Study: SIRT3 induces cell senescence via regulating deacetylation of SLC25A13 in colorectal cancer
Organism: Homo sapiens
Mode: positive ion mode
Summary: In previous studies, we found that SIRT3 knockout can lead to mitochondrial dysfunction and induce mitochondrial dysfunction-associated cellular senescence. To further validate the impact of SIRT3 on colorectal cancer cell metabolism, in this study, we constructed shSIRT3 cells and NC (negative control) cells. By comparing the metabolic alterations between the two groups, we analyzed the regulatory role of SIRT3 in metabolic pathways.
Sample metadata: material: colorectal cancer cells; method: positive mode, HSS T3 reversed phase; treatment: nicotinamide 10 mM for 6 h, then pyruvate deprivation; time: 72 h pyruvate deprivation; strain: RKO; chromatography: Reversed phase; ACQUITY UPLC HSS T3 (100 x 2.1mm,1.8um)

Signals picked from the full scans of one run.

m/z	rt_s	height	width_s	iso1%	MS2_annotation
174.038	129	8.6e6	13	6
75.044	129	6.9e6	38	-
325.086	129	6.9e6	9	-
153.053	129	5.3e6	9	6
152.056	130	3.1e8	9	6	C5H6N5O+
84.081	130	2.6e7	23	-
303.104	130	1.3e7	8	10
112.050	132	5.6e6	9	8
113.034	133	7.2e7	3	-
150.058	134	1.6e8	10	0	Methionine, C5H11NO2S [M+H]+
204.122	134	1.6e7	10	9	Acetylcarnitine, C9H18NO4 [M]+
115.111	134	9.7e6	5	-
133.031	134	3.7e7	11	6	C5H9O2S+
151.061	134	8.2e6	12	-
104.053	134	7.0e6	13	6	C4H10NS+
89.060	135	1.6e7	24	-
113.034	136	8.6e7	5	4	C4H5N2O2+
84.081	136	3.0e7	10	-
75.044	136	7.2e6	20	-
325.041	139	1.7e7	10	10
127.039	142	1.0e7	17	-	C6H7O3+
245.076	142	6.8e6	9	9	Pseudouridine, C9H12N2O6 [M+H]+
168.065	144	5.7e6	10	8	C8H10NO3+
130.049	146	5.0e7	7	5
84.045	147	1.4e7	63	-
145.049	149	8.6e6	19	-	C6H9O4+
137.045	149	8.1e6	4	-
308.089	150	7.0e7	10	11
115.111	150	1.0e7	18	-
159.027	154	4.6e6	4	-
158.961	155	6.1e6	31	-
123.055	156	4.4e8	9	0	C6H6N2O [M+H]+
124.058	156	2.9e7	9	3
137.045	156	1.7e8	5	-
75.044	156	6.5e6	5	-
259.092	156	5.5e6	8	11
135.945	156	4.9e6	27	-
127.039	158	1.1e7	101	-	C6H7O3+
84.081	160	3.6e7	9	6
99.080	160	1.1e7	45	-
137.045	161	3.0e8	4	-
159.027	162	7.7e6	9	-
138.042	162	4.7e6	4	-
348.068	163	4.5e7	13	11
84.081	164	3.2e7	6	-
130.049	166	2.2e7	6	-
135.945	166	5.7e6	4	-
137.045	170	4.5e8	10	-
130.049	170	2.5e7	4	-
135.945	170	5.1e6	4	-
75.044	171	7.1e6	13	-
115.111	172	1.0e7	10	-
135.945	174	5.7e6	3	-
137.045	176	5.8e8	5	-
145.049	177	9.1e6	48	-	C6H9O4+
90.948	177	4.5e6	5	-
135.945	177	6.0e6	10	-
115.111	178	8.8e6	4	-
159.027	178	7.9e6	16	-
137.045	180	7.7e8	4	-
130.049	180	4.0e7	7	-
89.060	181	1.8e7	38	-
130.049	183	4.5e7	5	6
84.045	183	1.2e7	4	-
295.065	183	9.3e6	30	-
137.045	184	8.9e8	6	6
273.083	184	4.1e7	17	11
138.042	184	1.4e7	16	5
75.044	184	8.0e6	12	-
90.948	188	4.7e6	12	-
290.133	189	8.1e6	11	14
170.080	192	1.4e7	11	9	C8H11NO3 [M+H]+
135.945	193	5.8e6	13	3
84.081	195	3.2e7	24	-
86.097	195	2.3e7	3	-
99.080	195	1.0e7	36	-
75.044	195	9.2e6	25	-
132.101	197	1.5e8	4	-
364.063	198	2.2e7	16	10
101.023	199	6.9e6	7	-
115.111	202	1.0e7	27	-
86.097	203	6.2e7	9	-
204.086	203	1.2e7	43	-	C8H14NO5+
101.023	203	8.0e6	3	-
137.045	204	7.9e7	16	-	C5H5N4O+
130.049	204	1.0e7	8	-
136.075	205	5.8e6	5	-
608.085	206	2.3e7	45	-
660.996	206	5.0e6	58	-
145.049	207	8.3e6	16	-	C6H9O4+
113.034	208	6.6e6	22	-
132.101	209	2.7e8	16	-
268.139	209	1.2e7	23	-	C11H18N5O3+
115.111	209	8.8e6	3	-
609.089	209	4.8e6	43	26
101.023	211	1.0e7	8	6
86.097	212	5.7e7	5	-
115.111	212	1.0e7	8	-
130.049	212	9.4e6	7	-
186.075	212	4.7e6	44	-	C8H12NO4+
99.080	213	1.1e7	12	-
136.075	213	9.5e6	9	-
138.054	213	4.7e6	21	-
130.049	216	7.2e6	23	-
132.101	218	3.7e8	4	-
123.055	218	8.7e6	8	-
145.049	218	8.3e6	7	-	C6H9O4+
84.081	220	3.2e7	9	-
132.101	221	4.5e8	4	0
136.075	221	9.2e6	8	-	C8H10NO+
75.044	221	8.0e6	9	-
113.034	222	1.0e7	8	-
86.097	223	9.2e7	12	6
739.179	224	5.2e6	16	27
132.101	225	5.1e8	5	0
133.105	225	3.4e7	13	3
113.034	225	1.0e7	5	-
86.097	226	1.0e8	6	-
136.075	226	1.1e7	5	-	C8H10NO+
165.054	226	9.8e6	23	-
123.055	229	8.2e6	126	-	C6H6N2O [M+H]+
165.054	230	1.3e7	4	-
75.044	232	8.5e6	5	-
307.081	232	1.3e7	43	26
84.081	234	3.6e7	10	-
136.075	234	2.6e7	11	10	C8H10NO+
123.044	234	1.1e7	13	8
119.049	234	5.6e6	11	11
147.043	234	5.4e6	6	10
91.054	234	4.8e6	16	7
182.080	235	1.3e8	10	10	Tyrosine, C9H11NO3 [M+H]+
165.054	235	2.3e7	7	10
132.065	237	4.9e6	10	6
145.049	239	8.8e6	27	-	C6H9O4+
135.945	239	6.8e6	39	-
113.034	241	1.5e7	14	-
113.034	246	1.6e7	5	-
130.049	248	6.1e6	47	-
89.060	250	1.8e7	13	-
115.111	250	1.1e7	27	-
145.049	253	7.7e6	5	-	C6H9O4+
113.034	254	2.1e7	8	-	C4H5N2O2+
86.060	255	1.5e7	23	-
113.034	260	2.6e7	5	-	C4H5N2O2+
84.081	265	3.5e7	32	-
89.060	266	1.9e7	10	-
113.034	268	4.5e7	9	5	C4H5N2O2+
245.076	271	1.7e7	17	10
158.961	276	7.8e6	68	-
135.945	276	6.6e6	12	-
89.060	280	1.9e7	13	-
99.080	280	1.1e7	65	-
145.049	283	8.0e6	34	-	C6H9O4+
89.060	291	1.9e7	18	-
166.072	294	9.7e6	11	7	C6H8N5O+
127.039	296	9.9e6	14	-	C6H7O3+
158.961	299	7.8e6	28	-
158.961	308	7.8e6	4	-
89.060	312	2.0e7	10	-
127.039	316	1.0e7	46	-	C6H7O3+
145.049	316	8.9e6	65	-	C6H9O4+
84.045	316	7.3e6	116	-
84.081	318	3.9e7	4	-
130.049	321	6.4e6	60	-
84.081	323	4.0e7	6	-
127.050	326	7.2e6	22	6
218.138	326	4.8e6	17	12
89.060	327	1.9e7	24	-
158.961	332	1.2e7	30	-
90.948	332	7.1e6	118	-
184.985	332	6.7e6	105	5
107.950	332	5.3e6	122	-
128.950	332	5.3e6	113	-
153.955	332	5.1e6	123	-
125.961	332	5.0e6	123	-
158.961	341	7.9e6	5	-
84.081	344	4.2e7	20	-
89.060	344	2.0e7	5	-
75.044	344	1.0e7	123	-
332.560	344	6.1e6	21	26
158.961	345	7.3e6	6	-
135.945	346	5.1e6	4	-
130.049	349	5.8e6	11	-
84.081	351	4.1e7	4	7
127.039	353	9.1e6	4	-	C6H7O3+
90.948	354	5.5e6	12	-
158.961	355	8.6e6	18	-
127.038	358	7.8e6	7	-	C6H7O3+
84.045	358	6.7e6	24	-
75.044	362	9.1e6	5	-
307.082	363	3.1e8	15	25
613.156	363	3.8e7	12	25
308.080	365	2.4e7	14	23
130.049	367	6.1e6	13	-
84.081	368	4.0e7	7	-
135.945	368	5.6e6	11	-
75.044	369	9.6e6	6	-
84.045	370	6.4e6	46	-
84.081	378	4.8e7	13	-
89.060	378	2.2e7	13	-
127.039	379	8.9e6	22	-	C6H7O3+
145.049	379	7.0e6	37	-	C6H9O4+
84.081	388	4.3e7	5	-
84.081	392	4.5e7	4	7
89.060	392	2.1e7	10	-
141.958	393	2.9e7	4	3
159.968	393	1.9e7	4	-
182.984	393	1.8e7	3	-
113.963	393	1.7e7	4	2
118.942	393	4.8e6	5	-
84.081	395	4.7e7	4	7
84.081	399	5.0e7	11	-
127.039	404	8.3e6	34	-	C6H7O3+
152.056	408	9.1e6	17	6
84.081	409	5.0e7	14	-
89.060	410	2.3e7	23	-
141.958	412	6.1e7	3	3
159.968	412	4.1e7	3	3
182.984	412	3.7e7	3	5
113.963	412	3.6e7	4	-
90.948	412	2.9e7	4	2
118.942	412	1.2e7	3	-
136.953	412	1.0e7	3	-
131.974	412	7.9e6	4	-
200.971	412	6.4e6	4	5
108.958	412	5.0e6	4	-
223.987	412	4.7e6	4	-
89.060	419	2.2e7	7	-
99.080	419	1.2e7	135	-
158.961	419	9.4e6	48	-
101.096	419	6.3e6	276	-
89.060	425	2.2e7	4	-
99.080	425	1.2e7	4	-
159.968	430	2.7e7	3	2
113.963	430	2.3e7	4	2
182.984	430	2.1e7	3	5
118.942	430	9.1e6	3	-
131.974	430	5.1e6	4	-
127.039	435	9.4e6	59	-	C6H7O3+
84.045	435	7.0e6	157	-
89.060	436	2.4e7	22	-
75.044	436	1.1e7	69	-
145.049	442	8.0e6	78	-	C6H9O4+
135.945	442	6.2e6	49	-
84.081	445	5.4e7	28	-
89.060	457	2.1e7	4	-
115.112	459	1.3e7	226	9
101.096	459	6.2e6	39	8
102.091	459	5.0e6	117	-	C5H12NO+
99.080	460	1.3e7	51	-
81.070	460	6.5e6	383	-
84.081	467	4.7e7	4	-
201.007	469	5.4e6	110	-
128.950	470	5.4e6	106	-
158.961	471	1.1e7	45	-
89.060	472	2.6e7	20	5
75.044	472	1.3e7	38	6
130.049	472	7.7e6	280	-
84.081	473	5.4e7	15	7
137.045	477	6.2e8	3	6
284.097	477	3.6e8	4	11
152.056	477	2.5e8	3	5	C5H6N5O+
269.087	477	2.0e8	4	11	C10H12N4O5 [M+H]+
537.166	477	8.2e7	3	22	C20H25N8O10+
552.177	477	4.8e7	3	22
268.103	477	3.6e7	4	10
224.127	477	3.3e7	4	12	C12H18NO3+
567.187	477	9.2e6	3	-	C20H27N10O10+
536.182	477	8.8e6	3	24
138.042	477	8.8e6	3	-
348.068	477	8.1e6	3	-	C10H15N5O7P+
485.233	477	6.5e6	3	16	C20H33N6O8+
136.061	477	5.3e6	5	-
307.082	477	5.2e6	4	23
252.108	477	4.9e6	3	-	C10H14N5O3+
285.094	477	4.7e6	3	-
194.117	477	2.0e7	4	9
310.174	477	1.9e7	5	17
521.171	477	1.2e7	3	20
180.087	477	8.3e6	6	8	C7H10N5O+
270.143	477	4.9e6	3	12
308.089	477	4.8e6	5	14
298.113	478	1.7e7	4	11
271.073	478	9.0e6	4	-
132.101	478	5.5e6	5	-	C6H14NO2+
166.072	478	5.0e6	3	-
250.092	479	1.4e7	3	-	C10H12N5O3+
380.147	480	1.1e7	3	14
664.168	480	8.4e6	3	22
243.182	480	4.8e6	5	29
127.050	481	9.5e6	4	-	Thymine, C5H6N2O2 [M+H]+
384.113	481	8.2e6	3	-	S-N6-succinyladenosine, C14H17N5O8 [M+H]+
80.050	481	6.2e6	195	-
250.127	481	4.5e6	3	-
166.085	482	1.5e9	3	10
120.080	482	1.0e9	3	9	C8H10N+
103.054	482	8.9e7	3	11
131.049	482	1.6e7	3	-
107.049	482	1.3e7	3	10
312.128	482	1.3e7	4	16
149.059	482	1.2e7	3	-
118.065	482	1.1e7	3	-
91.054	482	9.7e6	4	-
95.049	482	5.9e6	3	-
302.195	482	9.4e6	5	16
298.127	483	1.2e7	4	15	C14H20NO6+
709.930	483	8.8e6	3	-
223.107	483	8.1e6	3	-
710.217	483	7.2e6	3	-
709.787	483	6.0e6	4	-
706.222	484	1.2e7	4	-
705.935	484	1.1e7	4	-
618.070	484	9.0e6	4	-
293.189	484	7.1e6	4	28
617.819	484	6.8e6	4	76
710.073	484	6.8e6	4	-
618.196	484	6.5e6	4	-
823.591	484	6.0e6	4	54
195.122	484	5.0e6	4	-
621.316	484	5.0e6	4	-
189.122	484	4.7e6	4	-	C8H17N2O3+
220.117	485	4.5e8	4	10	pantothenic acid, C9H17NO5 [M+H]+
247.128	485	3.1e7	4	12	aspartylleucine, C10H18N2O5 [M+H]+
232.153	485	2.4e7	4	13	C11H22NO4+
474.171	485	1.3e7	4	19
202.106	485	1.2e7	4	11
706.079	485	1.1e7	4	-
617.945	485	9.7e6	4	-
112.076	485	8.5e6	3	-
706.365	485	6.4e6	4	-
184.096	485	5.7e6	4	-	C9H14NO3+
823.424	485	5.0e6	4	130
296.134	485	4.7e6	4	-
298.095	486	2.8e7	4	11	5'-methylthioadenosine, C11H15N5O3S [M+H]+
242.099	486	1.3e7	4	10
318.164	486	6.6e6	4	16	C13H24N3O6+
229.154	486	5.8e6	5	-
413.139	486	4.9e6	4	-	C15H21N6O8+
294.860	488	4.6e6	4	53
300.197	489	7.3e6	5	38
231.169	489	5.1e6	7	9
205.096	490	2.7e8	5	12
188.070	490	2.4e8	5	12
84.081	490	3.2e7	8	-
146.059	490	1.2e7	5	9
281.112	490	1.1e7	4	17	Asp-Phe, C13H16N2O5 [M+H]+
118.065	490	8.1e6	5	9
159.091	490	8.0e6	5	10
144.080	490	6.9e6	4	12
132.080	490	4.7e6	5	-	C9H10N+
261.143	490	4.0e7	5	12	gamma-Glutamylleucine, C11H20N2O5 [M+H]+
316.210	493	6.8e6	5	18	C16H30NO5+
246.169	494	9.1e6	5	13
84.081	496	3.3e7	17	-
124.087	497	1.3e7	4	-
377.144	500	1.5e7	5	20	Riboflavin, C17H20N4O6 [M+H]+
227.174	500	7.6e6	4	12	C12H23N2O2+
416.226	503	8.0e6	5	23	C20H34NO8+
144.065	504	6.1e6	3	9
192.068	505	1.5e7	4	7	C7H14NO3S+
114.091	508	9.0e6	6	7
335.104	512	9.5e6	5	16	Penicillin G, C16H18N2O4S [M+H]+
149.023	524	1.2e7	5	10
84.081	526	3.4e7	22	-	C5H10N+
430.241	528	2.1e7	4	23	C21H36NO8+
514.239	532	3.3e7	5	27
124.087	534	3.2e7	4	-
112.076	536	8.4e6	5	7
194.080	538	1.1e7	5	11	C10H11NO3 [M+H]+
218.210	543	9.0e6	5	13
84.081	551	2.9e7	20	-	C5H10N+
309.125	552	1.8e7	5	16
84.081	557	3.0e7	5	-	C5H10N+
353.115	563	4.0e7	7	17
331.203	564	3.0e7	5	16	C16H31N2O3S+
166.105	564	6.9e6	6	16
84.081	576	2.6e7	7	-	C5H10N+
246.241	581	7.6e7	4	15	C14H32NO2+
202.215	583	5.5e6	4	14
84.081	585	2.9e7	11	-	C5H10N+
262.236	586	7.9e6	5	16	C14H32NO3+
84.081	593	3.1e7	13	-	C5H10N+
355.061	597	6.1e6	23	20
171.148	603	2.5e7	5	9	C9H19N2O+
147.091	603	9.1e6	28	-	C9H11N2+
111.020	611	9.2e6	36	-
274.272	614	8.3e8	5	17
84.081	614	3.4e7	23	-	C5H10N+
318.298	616	1.9e7	5	18
230.247	617	7.9e7	5	15
290.267	618	6.5e7	5	18	C16H36NO3+
83.061	618	1.9e7	20	-
147.091	618	1.0e7	15	-	C9H11N2+
272.257	622	2.3e7	5	17	C16H34NO2+
335.104	622	1.2e7	6	18	Penicillin G, C16H18N2O4S [M+H]+
160.042	622	7.8e6	6	8
176.070	622	4.5e6	6	12	C10H10NO2+
226.179	624	4.0e7	5	14
244.189	624	3.9e7	5	14	C13H26NO3+
266.171	624	8.6e6	6	15	C13H25NNaO3+
